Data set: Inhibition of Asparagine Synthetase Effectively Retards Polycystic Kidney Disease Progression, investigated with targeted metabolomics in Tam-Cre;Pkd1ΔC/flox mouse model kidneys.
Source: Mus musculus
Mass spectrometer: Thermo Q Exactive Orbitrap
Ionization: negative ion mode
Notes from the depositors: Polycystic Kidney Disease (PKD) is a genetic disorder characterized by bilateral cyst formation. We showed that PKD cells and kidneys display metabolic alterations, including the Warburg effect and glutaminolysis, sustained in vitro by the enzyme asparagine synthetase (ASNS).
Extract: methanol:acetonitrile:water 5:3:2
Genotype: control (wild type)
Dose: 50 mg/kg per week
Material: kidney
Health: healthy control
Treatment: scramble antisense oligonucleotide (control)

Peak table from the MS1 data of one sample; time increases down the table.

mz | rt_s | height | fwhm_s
424.928 | 108 | 2.4e5 | 1
410.912 | 108 | 2.2e5 | 1
287.150 | 108 | 2.0e5 | 2
358.723 | 108 | 1.7e5 | 1
441.107 | 108 | 1.5e5 | 1
134.047 | 108 | 1.5e5 | 2
473.260 | 108 | 1.5e5 | 1
270.117 | 108 | 1.4e5 | 1
241.996 | 108 | 1.4e5 | 1
296.045 | 108 | 1.3e5 | 1
159.103 | 108 | 1.3e5 | 1
426.925 | 108 | 1.2e5 | 1
408.914 | 108 | 1.1e5 | 1
407.154 | 108 | 1.1e5 | 2
183.103 | 108 | 1.0e5 | 4
412.910 | 108 | 1.0e5 | 1
422.930 | 108 | 9.8e4 | 1
87.045 | 108 | 9.2e4 | 19
225.113 | 108 | 8.0e4 | 5
403.197 | 108 | 7.7e4 | 2
198.083 | 108 | 7.5e4 | 1
144.923 | 108 | 6.6e4 | 8
273.171 | 108 | 6.5e4 | 2
399.188 | 108 | 6.2e5 | 1
359.186 | 108 | 4.0e5 | 1
200.088 | 108 | 2.7e5 | 2
351.018 | 108 | 2.3e5 | 1
459.618 | 108 | 2.3e5 | 1
337.039 | 108 | 2.1e5 | 1
517.286 | 108 | 1.6e5 | 1
258.036 | 108 | 1.4e5 | 1
503.271 | 108 | 1.3e5 | 1
200.129 | 108 | 1.2e5 | 1
213.113 | 108 | 1.1e5 | 3
493.631 | 108 | 1.1e5 | 1
275.150 | 108 | 9.8e4 | 2
165.056 | 108 | 9.0e4 | 2
232.101 | 108 | 7.7e4 | 1
255.124 | 108 | 6.9e4 | 3
421.170 | 108 | 6.4e4 | 1
427.234 | 108 | 6.2e4 | 2
141.017 | 108 | 7.3e5 | 40
512.269 | 108 | 6.5e5 | 1
214.145 | 108 | 5.3e5 | 1
361.202 | 108 | 5.3e5 | 2
381.124 | 108 | 2.4e5 | 1
300.091 | 108 | 2.4e5 | 1
589.707 | 108 | 2.2e5 | 1
527.144 | 108 | 1.9e5 | 1
521.239 | 108 | 1.9e5 | 1
472.626 | 108 | 1.5e5 | 1
307.130 | 108 | 1.4e5 | 1
605.338 | 108 | 1.3e5 | 1
587.691 | 108 | 1.3e5 | 1
494.639 | 108 | 1.2e5 | 1
588.699 | 108 | 1.2e5 | 1
239.129 | 108 | 1.2e5 | 1
547.297 | 108 | 1.1e5 | 1
273.134 | 108 | 1.1e5 | 3
283.155 | 108 | 8.7e4 | 4
285.171 | 108 | 8.2e4 | 2
346.162 | 108 | 8.1e4 | 1
244.985 | 108 | 7.8e4 | 1
415.197 | 108 | 7.8e4 | 1
256.101 | 108 | 6.9e4 | 2
531.245 | 108 | 6.3e4 | 1
236.096 | 108 | 6.8e5 | 1
202.091 | 108 | 3.8e5 | 1
299.161 | 108 | 2.9e5 | 2
234.064 | 108 | 2.9e5 | 1
313.177 | 108 | 2.7e5 | 2
247.072 | 108 | 2.6e5 | 1
227.129 | 108 | 2.3e5 | 4
417.213 | 108 | 2.1e5 | 1
269.139 | 108 | 2.0e5 | 2
485.634 | 108 | 2.0e5 | 1
473.634 | 108 | 1.7e5 | 1
507.647 | 108 | 1.7e5 | 1
316.152 | 108 | 1.6e5 | 2
257.139 | 108 | 1.6e5 | 3
100.934 | 108 | 1.5e5 | 5
495.647 | 108 | 1.3e5 | 1
242.070 | 108 | 1.3e5 | 1
193.090 | 108 | 1.2e5 | 1
211.098 | 108 | 1.0e5 | 2
246.117 | 108 | 1.0e5 | 1
649.365 | 108 | 9.9e4 | 1
276.128 | 108 | 9.7e4 | 2
363.218 | 108 | 9.4e4 | 4
635.350 | 108 | 9.2e4 | 1
683.222 | 108 | 6.3e4 | 1
486.642 | 109 | 4.7e5 | 1
283.166 | 109 | 4.2e5 | 2
269.151 | 109 | 3.7e5 | 2
508.655 | 109 | 2.0e5 | 1
483.152 | 109 | 1.9e5 | 1
276.070 | 109 | 1.7e5 | 1
193.087 | 109 | 1.3e5 | 1
613.181 | 109 | 9.8e4 | 1
226.145 | 109 | 9.8e4 | 2
258.117 | 109 | 9.4e4 | 1
223.145 | 109 | 7.8e4 | 2
187.098 | 109 | 7.7e4 | 6
520.655 | 109 | 6.7e4 | 1
127.001 | 109 | 5.0e5 | 23
115.076 | 109 | 3.6e5 | 2
245.139 | 109 | 2.2e5 | 2
329.191 | 109 | 2.0e5 | 1
521.663 | 109 | 1.9e5 | 1
519.149 | 109 | 1.5e5 | 1
255.070 | 109 | 1.3e5 | 1
288.128 | 109 | 9.2e4 | 1
498.642 | 109 | 8.7e4 | 1
82.041 | 109 | 6.8e4 | 16
487.650 | 109 | 6.5e5 | 2
301.166 | 109 | 4.4e5 | 2
173.118 | 109 | 3.2e5 | 3
281.143 | 109 | 2.3e5 | 2
509.663 | 109 | 2.2e5 | 1
499.650 | 109 | 1.8e5 | 2
285.126 | 109 | 1.2e5 | 1
157.069 | 109 | 1.2e5 | 4
304.065 | 109 | 1.1e5 | 1
699.218 | 109 | 1.0e5 | 1
243.124 | 109 | 9.7e4 | 5
476.796 | 110 | 5.9e5 | 1
293.179 | 110 | 4.5e5 | 2
503.815 | 110 | 4.3e5 | 1
509.808 | 110 | 4.0e5 | 1
279.127 | 110 | 2.7e5 | 2
442.817 | 110 | 2.4e5 | 1
444.815 | 110 | 2.4e5 | 1
560.753 | 110 | 2.2e5 | 1
562.751 | 110 | 2.1e5 | 1
484.786 | 110 | 1.8e5 | 1
101.024 | 110 | 1.8e5 | 22
544.740 | 110 | 1.7e5 | 1
542.742 | 110 | 1.7e5 | 1
235.137 | 110 | 1.7e5 | 2
522.670 | 110 | 1.6e5 | 1
291.164 | 110 | 1.5e5 | 3
512.657 | 110 | 1.4e5 | 1
511.183 | 110 | 1.1e5 | 1
446.813 | 110 | 9.0e4 | 1
440.819 | 110 | 8.5e4 | 1
289.166 | 110 | 8.2e4 | 2
301.202 | 110 | 7.7e4 | 5
285.134 | 110 | 7.5e4 | 9
268.983 | 110 | 6.7e4 | 1
287.114 | 110 | 6.3e4 | 8
500.657 | 110 | 6.6e5 | 1
84.046 | 110 | 2.6e5 | 2
298.156 | 110 | 2.2e5 | 2
283.119 | 110 | 1.8e5 | 2
380.051 | 110 | 1.5e5 | 4
303.145 | 110 | 1.1e5 | 3
272.133 | 110 | 1.1e5 | 1
297.171 | 110 | 1.0e5 | 2
209.085 | 110 | 8.9e4 | 2
301.121 | 110 | 8.6e4 | 1
329.124 | 110 | 8.1e4 | 2
247.137 | 110 | 7.2e4 | 2
537.665 | 110 | 6.2e5 | 1
431.229 | 110 | 5.4e5 | 2
307.195 | 110 | 5.2e5 | 2
365.034 | 110 | 3.2e5 | 1
335.060 | 110 | 2.6e5 | 1
252.161 | 110 | 1.8e5 | 1
269.085 | 110 | 1.5e5 | 1
498.290 | 110 | 1.5e5 | 2
114.056 | 110 | 1.5e5 | 2
262.096 | 110 | 1.4e5 | 2
524.657 | 110 | 1.1e5 | 2
172.106 | 110 | 9.5e4 | 4
289.130 | 110 | 9.4e4 | 4
216.106 | 110 | 8.7e4 | 2
259.119 | 110 | 7.0e4 | 6
117.929 | 110 | 5.5e5 | 3
187.134 | 110 | 4.9e5 | 2
89.024 | 110 | 3.4e5 | 12
175.080 | 110 | 2.6e5 | 4
149.061 | 110 | 2.2e5 | 4
330.134 | 110 | 1.7e5 | 1
317.124 | 110 | 1.5e5 | 3
271.119 | 110 | 1.2e5 | 6
536.656 | 110 | 1.2e5 | 1
661.276 | 110 | 1.1e5 | 1
271.137 | 110 | 7.8e4 | 1
259.137 | 110 | 7.2e4 | 1
161.064 | 110 | 6.4e4 | 4
145.051 | 110 | 6.4e4 | 7
229.145 | 111 | 6.7e5 | 2
345.050 | 111 | 3.4e5 | 7
300.043 | 111 | 3.0e5 | 4
318.980 | 111 | 2.0e5 | 1
363.018 | 111 | 1.9e5 | 1
353.032 | 111 | 1.7e5 | 3
329.161 | 111 | 1.6e5 | 2
305.179 | 111 | 1.5e5 | 3
363.060 | 111 | 1.4e5 | 4
